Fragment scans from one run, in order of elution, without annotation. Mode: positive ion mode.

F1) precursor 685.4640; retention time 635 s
(199.1854 100)|(86.0995 64)|(227.1822 53)|(328.1957 35)|(201.1271 28)|(229.1263 21)|(185.1703 21)|(296.2090 21)|(183.1152 19)|(138.0887 13)
(215.1069 12)|(245.1916 11)|(295.2351 11)|(342.2068 11)|(200.1880 11)|(238.1234 9)|(121.0175 9)|(396.2593 8)|(154.1653 7)|(213.1640 7)
(448.0958 7)|(229.1126 6)|(413.2877 5)|(455.2896 5)|(72.0830 5)|(176.1514 5)|(202.1287 5)|(267.2703 5)|(268.2538 5)|(279.1970 5)
(184.1047 5)|(228.1972 4)|(325.1807 4)|(589.3800 4)|(228.1799 4)|(253.2458 4)

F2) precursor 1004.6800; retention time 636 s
(395.2727 100)|(667.4511 86)|(338.2392 69)|(296.2028 53)|(227.1809 51)|(199.1868 48)|(554.3653 45)|(356.2484 42)|(282.1887 39)|(86.1002 35)
(185.1682 29)|(668.4501 29)|(409.2910 27)|(283.2052 27)|(441.2763 24)|(451.3263 23)|(183.1192 22)|(342.2097 22)|(324.1986 22)|(311.2047 20)
(362.2126 19)|(253.2338 18)|(380.2207 17)|(621.4486 16)|(469.3376 15)|(357.2502 14)|(508.3535 13)|(339.2443 12)|(226.2204 12)|(267.2505 12)
(396.2764 11)|(437.2861 11)|(249.1304 11)|(213.1639 11)|(555.3652 11)|(350.2459 10)

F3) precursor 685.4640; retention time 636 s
(199.1862 100)|(86.0989 72)|(227.1819 70)|(201.1273 47)|(183.1216 31)|(328.1964 26)|(185.1712 22)|(200.1900 18)|(295.2462 15)|(228.1814 14)
(245.1961 13)|(342.2061 13)|(267.2516 10)|(87.1051 9)|(300.1995 9)|(215.1123 9)|(395.2723 9)|(229.1194 7)|(296.1980 7)|(72.0866 7)
(121.0187 6)|(498.0223 6)|(202.1322 6)|(213.1626 6)|(230.1264 6)|(180.0823 6)|(297.1826 5)|(154.1660 5)|(445.1090 5)|(406.1195 4)
(315.2119 4)|(151.8049 4)|(268.2491 4)

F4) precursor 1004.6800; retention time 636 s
(667.4492 100)|(338.2388 93)|(395.2730 92)|(296.2029 71)|(227.1805 54)|(554.3653 47)|(356.2512 45)|(199.1855 41)|(86.1005 34)|(441.2774 30)
(185.1688 29)|(282.1869 28)|(283.2051 26)|(668.4526 26)|(409.2841 25)|(380.2263 24)|(451.3273 19)|(362.2161 19)|(183.1168 19)|(437.2872 18)
(226.2210 18)|(651.4479 17)|(324.1985 17)|(342.2110 16)|(209.1948 15)|(621.4428 15)|(253.2337 15)|(396.2764 15)|(130.0523 14)|(433.3162 14)
(311.2020 13)|(469.3366 13)|(339.2472 13)|(84.0483 12)|(154.1619 12)|(405.3159 12)

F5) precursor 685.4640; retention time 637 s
(199.1855 100)|(86.1002 73)|(201.1279 62)|(227.1826 61)|(229.1216 24)|(328.1960 18)|(121.0153 16)|(154.1627 16)|(200.1898 16)|(183.1184 15)
(137.0154 12)|(376.0720 10)|(342.2052 10)|(185.1719 10)|(245.1975 9)|(215.1069 8)|(87.1053 7)|(213.1679 7)|(300.2831 6)|(202.1376 6)
(589.3565 6)|(230.1344 5)|(184.1312 5)|(301.1856 5)|(645.2328 5)|(342.2240 5)|(413.2885 4)

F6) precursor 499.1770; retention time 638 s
(390.0840 100)|(292.9815 50)|(305.9897 42)|(334.0201 23)|(391.0870 19)|(293.9857 17)|(348.0371 16)|(252.9612 16)|(291.9725 13)|(320.0051 13)
(392.0825 12)|(294.9828 5)|(251.9518 5)|(250.9454 5)|(169.9769 5)|(306.9918 5)

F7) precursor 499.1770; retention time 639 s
(390.0845 100)|(292.9809 48)|(305.9884 39)|(334.0206 26)|(348.0356 18)|(293.9851 18)|(391.0876 18)|(252.9607 13)|(291.9730 12)|(392.0801 12)
(320.0033 11)|(251.9541 8)|(294.9823 7)|(306.9915 5)|(169.9790 5)|(250.9461 5)

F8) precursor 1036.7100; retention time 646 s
(342.2096 100)|(227.1809 94)|(338.2393 90)|(199.1856 82)|(356.2496 71)|(455.2956 68)|(469.3360 62)|(86.0999 51)|(201.1285 46)|(229.1234 45)
(451.3253 36)|(582.4235 25)|(699.4777 25)|(245.1913 23)|(409.2887 19)|(296.2026 16)|(283.2069 15)|(470.3408 14)|(352.2541 14)|(456.3002 14)
(343.2106 13)|(568.3858 12)|(564.4130 12)|(295.2441 11)|(297.1889 11)|(130.0535 11)|(360.2215 11)|(267.2494 11)|(410.2743 10)|(452.3305 10)
(695.5056 10)|(433.3133 10)|(340.2646 9)|(357.3154 9)|(427.2979 9)|(437.2838 9)

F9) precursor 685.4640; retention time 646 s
(199.1845 100)|(86.0995 69)|(201.1282 62)|(227.1829 55)|(328.1866 32)|(267.2558 19)|(121.0183 15)|(229.1273 14)|(497.0491 14)|(200.1934 14)
(185.1641 12)|(215.1033 11)|(228.1778 10)|(342.2136 10)|(313.1842 8)|(623.1176 7)|(332.1293 7)|(482.0494 7)|(296.2001 7)|(137.0122 7)
(396.2738 7)|(208.1413 6)|(268.2580 6)|(125.1055 6)|(390.0792 6)|(193.1819 5)|(350.2594 5)|(395.2796 5)|(324.1838 5)|(187.1126 5)
(310.1909 5)|(392.2550 5)|(183.1155 5)|(253.2247 5)|(361.2360 5)|(428.1314 5)

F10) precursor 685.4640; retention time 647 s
(199.1862 100)|(201.1272 67)|(227.1823 66)|(86.0999 58)|(328.1982 34)|(185.1700 31)|(229.1209 17)|(200.1892 16)|(342.2084 16)|(121.0192 14)
(213.1619 13)|(497.0522 13)|(215.1096 12)|(183.1200 12)|(295.2522 11)|(409.9466 11)|(228.1826 10)|(498.0502 10)|(159.1156 10)|(329.1923 9)
(360.2091 9)|(441.2968 8)|(406.1213 7)|(245.1891 7)|(393.0859 7)|(463.2590 7)|(153.0132 6)|(395.2681 6)|(237.9445 6)|(203.1317 6)
(137.0692 6)|(343.2158 5)|(72.0855 5)|(253.2329 5)|(539.1991 5)|(192.1496 5)

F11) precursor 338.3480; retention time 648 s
(97.1041 100)|(93.0729 94)|(83.0891 81)|(95.0885 71)|(107.0886 70)|(81.0737 69)|(69.0723 56)|(79.0563 38)|(91.0578 37)|(121.1049 33)
(100.0795 31)|(114.0950 30)|(109.1045 29)|(86.0624 28)|(105.0723 25)|(97.0681 25)|(135.1223 24)|(67.0582 22)|(111.0838 22)|(111.1202 20)
(125.0997 18)|(77.0411 17)|(86.1003 16)|(72.0857 14)|(83.0522 14)|(139.1153 13)|(55.0575 11)|(296.3367 11)|(149.1357 10)|(96.0888 10)
(163.1530 9)|(84.0896 9)|(85.1041 9)|(71.0882 8)|(94.0762 8)|(72.0488 8)

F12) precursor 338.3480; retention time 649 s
(83.0882 100)|(93.0741 90)|(95.0893 90)|(107.0888 81)|(69.0732 73)|(81.0734 68)|(97.1040 67)|(121.1056 58)|(79.0566 54)|(97.0676 41)
(111.0820 36)|(109.1042 35)|(67.0574 27)|(91.0575 25)|(135.1185 23)|(77.0414 22)|(125.1003 22)|(149.1368 21)|(84.0886 19)|(100.0789 17)
(296.3367 16)|(111.1223 16)|(83.0548 16)|(100.1145 15)|(71.0900 13)|(105.0728 12)|(254.2933 11)|(86.0644 10)|(133.1043 10)|(72.0838 10)
(86.0993 10)|(114.0957 9)|(98.1035 9)|(55.0571 9)|(108.0896 8)|(153.0673 7)

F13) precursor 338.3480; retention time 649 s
(83.0894 100)|(93.0729 90)|(95.0885 90)|(81.0727 75)|(69.0734 54)|(107.0889 53)|(121.1039 52)|(91.0585 50)|(135.1196 45)|(109.1042 45)
(79.0583 42)|(100.0783 36)|(97.0684 36)|(97.1036 34)|(111.0846 29)|(77.0410 23)|(86.0998 19)|(114.0960 17)|(85.1060 17)|(83.0522 16)
(108.0944 16)|(67.0563 14)|(72.0834 13)|(71.0900 13)|(139.1140 13)|(86.0624 12)|(111.1224 11)|(131.0872 11)|(320.3384 11)|(105.0739 11)
(149.1378 10)|(55.0571 9)|(163.1537 8)|(206.1125 8)|(82.0765 8)|(142.1165 8)

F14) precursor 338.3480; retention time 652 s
(93.0733 100)|(83.0889 88)|(81.0728 85)|(95.0893 80)|(97.1042 71)|(79.0579 61)|(107.0899 61)|(69.0742 57)|(91.0572 46)|(97.0687 46)
(135.1210 44)|(77.0414 37)|(121.1056 35)|(109.1045 30)|(105.0743 28)|(100.0805 23)|(111.0849 22)|(139.1160 20)|(83.0496 20)|(114.0970 19)
(111.1214 19)|(67.0577 17)|(86.0656 16)|(84.0844 14)|(149.1370 14)|(96.0910 13)|(72.0843 13)|(125.0964 12)|(94.0762 11)|(85.1046 11)
(296.3319 11)|(86.0990 10)|(122.1061 10)|(55.0569 10)|(98.0730 8)|(131.0896 8)

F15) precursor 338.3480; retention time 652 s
(83.0889 100)|(93.0734 78)|(97.1049 62)|(107.0891 54)|(81.0732 51)|(95.0898 49)|(69.0736 48)|(79.0571 41)|(91.0586 35)|(135.1209 32)
(97.0658 30)|(121.1024 25)|(109.1029 22)|(67.0557 19)|(111.0833 18)|(100.0791 17)|(77.0415 13)|(85.1051 13)|(83.0525 11)|(111.1218 11)
(123.1213 11)|(94.0779 10)|(55.0566 10)|(71.0899 8)|(84.0861 8)|(114.0939 8)|(86.0619 7)|(72.0816 7)|(149.1371 7)|(86.1016 7)
(125.0980 7)|(80.0636 6)|(70.0788 6)|(92.0602 6)|(100.1153 6)|(121.1130 6)

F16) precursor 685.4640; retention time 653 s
(199.1849 100)|(86.0996 88)|(227.1801 59)|(201.1278 59)|(328.1956 23)|(229.1234 19)|(215.1086 18)|(185.1708 17)|(267.2446 17)|(200.1853 15)
(154.1633 9)|(296.2016 8)|(342.2084 8)|(395.2730 8)|(228.1845 7)|(183.1154 7)|(202.1294 7)|(213.1693 6)|(281.2224 6)|(187.1152 6)
(253.2328 6)|(230.1253 5)|(245.1948 5)|(72.0847 4)

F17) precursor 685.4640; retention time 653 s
(199.1848 100)|(86.0998 70)|(201.1290 51)|(227.1821 50)|(328.1940 23)|(185.1704 17)|(229.1231 16)|(183.1183 13)|(154.1635 10)|(202.1282 10)
(215.1097 10)|(245.1948 7)|(213.1638 7)|(228.1853 6)|(141.1039 5)|(413.2898 5)|(200.1903 5)|(267.2464 4)

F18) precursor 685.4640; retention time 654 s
(199.1852 100)|(86.1005 80)|(201.1279 69)|(227.1815 42)|(185.1686 17)|(229.1230 14)|(200.1874 12)|(342.2052 11)|(228.1836 11)|(328.1949 11)
(215.1103 10)|(154.1623 10)|(267.2484 10)|(202.1318 8)|(183.1154 8)|(213.1638 7)|(441.2763 7)|(245.1929 6)|(72.0862 6)|(296.2010 5)
(187.1119 5)

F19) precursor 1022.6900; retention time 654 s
(328.1928 100)|(338.2382 88)|(227.1826 79)|(469.3366 75)|(356.2517 73)|(86.1008 70)|(201.1281 66)|(451.3228 62)|(185.1722 61)|(199.1845 60)
(352.2513 59)|(229.1217 58)|(582.4250 46)|(441.2806 39)|(213.1640 38)|(245.1901 37)|(370.2686 34)|(342.2051 30)|(427.2631 27)|(329.1951 26)
(130.0532 25)|(685.4644 25)|(564.4128 23)|(395.2697 20)|(283.2065 20)|(396.2703 19)|(183.1181 18)|(282.1868 17)|(297.1931 17)|(255.1784 17)
(671.4443 17)|(470.3395 16)|(442.3297 16)|(442.2836 16)|(413.2858 15)|(281.2304 15)

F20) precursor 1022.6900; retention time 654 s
(328.1953 100)|(469.3348 87)|(86.1002 79)|(227.1806 76)|(338.2422 72)|(213.1651 70)|(370.2679 65)|(185.1681 61)|(201.1292 58)|(342.2059 54)
(199.1858 53)|(451.3254 46)|(245.1892 44)|(229.1263 43)|(356.2530 41)|(352.2538 38)|(582.4197 34)|(396.2546 33)|(353.2574 32)|(441.3418 29)
(130.0561 28)|(423.3325 27)|(455.2960 25)|(554.3536 25)|(296.2022 24)|(310.2428 22)|(357.3169 21)|(427.2676 21)|(395.2826 20)|(311.2007 20)
(328.2626 20)|(285.1505 20)|(283.2090 19)|(282.1813 19)|(360.2190 19)|(441.2864 19)

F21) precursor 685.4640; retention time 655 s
(199.1858 100)|(86.1001 77)|(201.1279 66)|(227.1815 49)|(328.1950 22)|(229.1238 15)|(245.1898 13)|(154.1631 12)|(200.1905 12)|(213.1665 10)
(267.2466 10)|(215.1070 9)|(296.2032 8)|(441.2760 7)|(185.1714 6)|(183.1178 6)|(202.1296 6)|(246.1880 5)|(342.2026 5)|(155.1238 5)
(395.2685 5)|(253.2371 4)|(228.1873 4)

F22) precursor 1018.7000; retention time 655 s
(352.2535 100)|(447.3262 95)|(86.0988 92)|(334.2458 68)|(419.3322 64)|(296.2021 59)|(395.2701 57)|(199.1838 54)|(465.3461 44)|(560.4208 43)
(227.1781 40)|(409.2894 38)|(578.4244 36)|(667.4465 35)|(554.3631 32)|(185.1678 31)|(437.3446 28)|(282.1875 28)|(342.2049 24)|(532.4193 23)
(350.2520 22)|(306.2474 22)|(448.3245 22)|(205.2032 21)|(668.4482 20)|(154.1642 20)|(213.1712 20)|(197.1309 20)|(283.2071 20)|(325.1927 19)
(183.1161 18)|(441.2737 18)|(253.2318 18)|(466.3496 18)|(362.2149 15)|(353.2626 15)

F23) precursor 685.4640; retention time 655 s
(199.1850 100)|(86.1000 74)|(227.1807 59)|(201.1288 53)|(328.1926 26)|(185.1702 19)|(229.1240 18)|(215.1077 16)|(213.1650 13)|(183.1167 12)
(200.1911 12)|(228.1805 12)|(267.2501 11)|(245.1916 9)|(342.2102 8)|(396.2558 6)|(154.1575 5)|(202.1328 5)|(395.2783 5)|(326.2455 4)
(169.1047 4)

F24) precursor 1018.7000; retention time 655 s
(334.2447 100)|(86.0989 99)|(352.2567 71)|(395.2723 65)|(447.3270 63)|(465.3448 62)|(419.3322 46)|(227.1789 43)|(296.2027 41)|(560.4162 38)
(667.4412 31)|(508.3585 31)|(183.1168 30)|(370.2657 30)|(328.1882 29)|(1000.6722 27)|(554.3624 27)|(441.2863 24)|(185.1724 23)|(324.2092 23)
(409.2950 22)|(437.2756 22)|(199.1841 21)|(555.3664 21)|(325.1824 20)|(1018.6911 20)|(306.2499 19)|(380.2283 18)|(659.4915 17)|(396.2659 17)
(255.1751 16)|(774.5078 16)|(342.2087 16)|(676.4359 15)|(448.3305 15)|(253.2320 15)

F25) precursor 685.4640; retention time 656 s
(199.1853 100)|(86.0993 90)|(201.1289 70)|(227.1800 60)|(229.1248 23)|(328.1935 23)|(185.1700 16)|(183.1173 16)|(200.1882 13)|(342.2049 12)
(267.2500 10)|(215.1093 10)|(213.1655 8)|(297.1959 7)|(296.2055 7)|(202.1300 7)|(154.1614 6)|(441.2890 5)|(228.1800 5)|(245.1894 5)
(455.2964 5)|(72.0865 5)|(509.3477 4)

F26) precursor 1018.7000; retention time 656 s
(86.0994 100)|(352.2535 97)|(447.3300 96)|(199.1831 66)|(419.3300 66)|(465.3389 57)|(227.1789 49)|(560.4206 46)|(334.2445 42)|(667.4505 39)
(296.2010 34)|(185.1669 33)|(395.2700 32)|(328.1914 31)|(295.2530 25)|(342.2102 25)|(282.1903 24)|(668.4485 24)|(213.1634 24)|(380.2234 23)
(335.2416 22)|(370.2592 22)|(420.3387 22)|(223.2114 22)|(240.2364 21)|(451.2664 21)|(183.1202 21)|(283.2057 21)|(578.4211 21)|(396.2714 21)
(437.3486 20)|(659.5087 20)|(903.6577 18)|(423.2693 17)|(325.1758 17)|(253.2360 17)

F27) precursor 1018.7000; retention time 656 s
(86.0992 100)|(352.2547 98)|(447.3293 91)|(419.3287 81)|(334.2412 80)|(441.2787 61)|(560.4210 61)|(667.4480 60)|(296.2022 58)|(199.1874 45)
(282.1819 43)|(465.3438 41)|(185.1699 40)|(227.1792 40)|(297.2014 36)|(448.3330 36)|(306.2477 34)|(362.2123 31)|(267.2458 31)|(324.2018 30)
(183.1162 29)|(197.1313 28)|(335.2465 28)|(328.1920 25)|(205.1986 25)|(409.2950 24)|(325.1931 24)|(423.2816 23)|(130.0539 22)|(774.5118 22)
(395.2818 22)|(342.2085 22)|(483.3604 20)|(370.2627 20)|(437.2818 19)|(420.3373 18)

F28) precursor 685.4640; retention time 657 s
(199.1863 100)|(86.0997 65)|(227.1822 58)|(201.1290 43)|(328.1966 14)|(200.1915 14)|(267.2491 12)|(213.1656 10)|(215.1080 10)|(229.1242 9)
(87.1019 9)|(185.1690 8)|(183.1129 8)|(245.1929 7)|(132.1050 7)|(342.2096 6)|(395.2741 6)|(154.1624 5)|(228.1910 5)|(202.1339 5)
(295.2448 4)|(441.2655 4)|(455.2966 4)

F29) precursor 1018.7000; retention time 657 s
(86.1000 100)|(447.3324 99)|(352.2553 88)|(296.2069 86)|(395.2717 86)|(227.1794 83)|(334.2438 71)|(419.3360 67)|(185.1707 65)|(560.4136 56)
(465.3419 55)|(199.1870 45)|(282.1830 45)|(328.1973 43)|(353.2552 40)|(306.2520 35)|(578.4323 34)|(213.1666 34)|(554.3571 31)|(437.3440 30)
(676.4197 30)|(532.4247 30)|(342.2053 28)|(667.4422 28)|(396.2670 28)|(352.2756 27)|(466.3399 27)|(441.2783 25)|(561.4146 24)|(255.1737 23)
(335.2467 23)|(283.1996 23)|(423.2665 23)|(154.1624 22)|(223.2095 22)|(774.5301 22)

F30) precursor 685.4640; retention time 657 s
(199.1853 100)|(86.0997 78)|(201.1275 56)|(227.1819 44)|(328.1959 20)|(229.1239 18)|(342.2112 15)|(185.1699 13)|(154.1648 11)|(200.1898 10)
(213.1663 10)|(187.1096 9)|(267.2483 8)|(441.2802 7)|(296.2079 6)|(169.1021 6)|(183.1163 6)|(228.1862 6)|(253.2367 5)|(215.1115 5)
(329.2022 4)

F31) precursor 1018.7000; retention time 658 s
(86.0993 100)|(352.2563 64)|(465.3430 62)|(395.2739 58)|(296.2044 58)|(334.2463 58)|(447.3308 55)|(667.4504 51)|(227.1809 48)|(370.2678 42)
(560.4061 37)|(419.3394 33)|(420.3373 28)|(328.1977 23)|(185.1702 22)|(183.1185 22)|(578.4236 22)|(201.1279 21)|(199.1828 21)|(213.1607 20)
(342.2045 20)|(140.1447 20)|(197.1332 20)|(448.3333 19)|(362.2214 19)|(668.4523 18)|(283.2075 18)|(130.0534 18)|(325.1837 18)|(282.1913 17)
(441.2807 16)|(554.3727 16)|(659.5137 15)|(84.0482 15)|(437.3387 14)|(307.2490 13)

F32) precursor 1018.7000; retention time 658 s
(86.0997 100)|(352.2538 97)|(447.3255 86)|(667.4372 74)|(334.2439 67)|(465.3455 61)|(296.2008 59)|(227.1803 53)|(395.2748 49)|(419.3333 41)
(185.1687 34)|(199.1814 30)|(448.3232 30)|(370.2617 28)|(408.2114 28)|(283.2079 26)|(554.3605 26)|(560.4157 26)|(306.2466 26)|(342.1983 25)
(328.1939 24)|(351.2717 23)|(183.1167 22)|(84.0499 22)|(229.1264 22)|(223.2135 21)|(282.1935 19)|(130.0538 18)|(693.4550 18)|(325.1939 18)
(324.2000 17)|(578.4193 17)|(423.2618 17)|(338.2141 17)|(483.3441 16)|(201.1322 16)

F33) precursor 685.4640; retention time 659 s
(199.1869 100)|(86.1007 64)|(201.1284 55)|(227.1813 43)|(328.1937 27)|(185.1699 20)|(215.1038 15)|(183.1204 14)|(267.2491 14)|(229.1236 12)
(202.1319 10)|(200.1943 9)|(169.1032 7)|(342.2073 7)|(187.1133 7)|(296.2040 6)|(253.2331 6)|(245.1890 5)|(154.1614 5)|(87.1049 5)
(155.1206 4)|(230.1269 4)|(396.2553 4)|(141.1073 4)|(343.2154 4)

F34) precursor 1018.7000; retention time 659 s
(352.2558 100)|(447.3272 93)|(86.0998 80)|(465.3443 62)|(419.3373 59)|(395.2679 52)|(227.1806 48)|(334.2474 46)|(342.2096 44)|(306.2479 39)
(296.2032 36)|(282.1917 33)|(185.1691 31)|(560.4207 31)|(325.1850 30)|(667.4441 30)|(353.2531 29)|(183.1181 28)|(328.1918 28)|(554.3715 25)
(370.2650 24)|(532.4187 23)|(578.4233 22)|(283.2036 22)|(307.1699 20)|(448.3359 20)|(199.1880 19)|(249.1319 19)|(409.3000 17)|(423.2693 17)
(667.4813 17)|(668.4755 16)|(659.4861 16)|(325.2669 16)|(253.2330 16)|(561.4325 16)

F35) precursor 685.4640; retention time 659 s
(199.1864 100)|(86.0997 87)|(201.1301 74)|(227.1816 66)|(229.1226 34)|(328.1950 28)|(215.1088 16)|(213.1706 16)|(200.1854 15)|(295.2531 13)
(267.2524 13)|(185.1724 13)|(342.2110 12)|(202.1315 10)|(183.1196 9)|(154.1642 8)|(87.1026 7)|(253.2337 7)|(296.2050 6)|(395.2724 6)
(245.1938 6)|(72.0842 6)|(441.2797 5)|(396.2560 4)|(228.1872 4)|(247.1422 4)

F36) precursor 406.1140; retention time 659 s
(406.1148 100)|(141.9815 49)|(266.9784 29)|(364.1034 29)|(224.9675 20)|(165.9832 15)|(320.0036 12)|(306.9985 12)|(248.9651 11)|(235.0046 11)
(98.0095 11)|(183.9957 11)|(264.9862 9)|(388.1066 7)|(223.0064 7)|(365.1086 6)|(277.9918 6)|(225.9680 4)|(268.9703 4)|(267.9813 4)
(288.9840 4)|(301.9924 4)|(122.0109 4)|(142.9795 3)|(182.9834 3)|(290.9984 3)|(180.9956 3)|(192.9931 3)|(321.0080 3)|(184.9980 2)
(216.9937 2)|(366.1033 2)|(143.9780 2)|(389.1042 2)|(291.9795 2)|(236.0068 2)

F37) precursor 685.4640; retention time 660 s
(199.1862 100)|(86.0996 82)|(201.1311 67)|(227.1815 56)|(229.1236 23)|(185.1700 19)|(215.1087 16)|(154.1634 13)|(200.1878 12)|(328.1957 12)
(183.1185 12)|(213.1676 9)|(267.2534 9)|(342.2143 9)|(295.2446 8)|(202.1319 7)|(395.2713 7)|(329.1995 7)|(245.1973 7)|(228.1812 6)
(187.1124 6)|(186.1721 6)|(156.1086 5)|(296.1946 5)|(72.0831 4)|(87.1033 4)|(281.2325 4)

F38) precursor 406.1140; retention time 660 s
(406.1176 100)|(141.9822 50)|(266.9791 32)|(364.1038 23)|(224.9663 19)|(306.9959 16)|(98.0103 15)|(320.0050 14)|(165.9818 14)|(183.9938 14)
(388.1043 11)|(248.9670 11)|(235.0043 10)|(264.9877 9)|(365.1058 9)|(366.1039 8)|(308.0004 5)|(277.9976 5)|(225.9735 5)|(223.0045 4)
(268.9759 4)|(182.9850 4)|(122.0113 4)|(192.9956 3)|(322.0046 3)|(304.0114 3)|(291.0124 3)|(143.9776 3)|(166.9822 3)|(288.9857 3)
(332.0365 3)|(321.0059 3)|(180.9898 3)|(291.9761 3)|(267.9849 3)|(142.9870 2)

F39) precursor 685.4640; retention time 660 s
(199.1854 100)|(86.1004 57)|(227.1804 52)|(201.1292 47)|(328.1982 21)|(229.1231 15)|(185.1707 14)|(200.1866 12)|(215.1069 11)|(183.1194 10)
(342.2043 9)|(138.0948 7)|(329.1911 7)|(187.1127 6)|(169.0910 6)|(154.1630 6)|(267.2536 6)|(296.2026 5)|(213.1632 5)|(395.2799 5)
(141.1054 5)|(228.1814 5)|(441.2800 5)|(295.2471 5)|(202.1307 5)

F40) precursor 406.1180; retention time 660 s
(406.1147 100)|(141.9821 43)|(266.9780 34)|(364.1047 24)|(320.0033 18)|(248.9677 15)|(388.1026 15)|(183.9939 14)|(224.9678 13)|(306.9957 11)
(98.0094 8)|(235.0057 7)|(165.9819 6)|(277.9911 5)|(264.9869 5)|(365.1070 4)|(223.0039 4)|(366.1010 3)|(321.0098 3)|(82.9987 3)
(216.9954 3)|(307.9990 3)|(192.9958 3)|(268.9763 3)|(250.9590 3)|(267.9792 3)|(226.9599 3)|(301.9943 3)|(143.9776 3)|(225.9679 3)
(182.9853 2)|(180.9896 2)|(249.9691 2)|(122.0088 2)|(185.9888 2)|(389.1104 2)
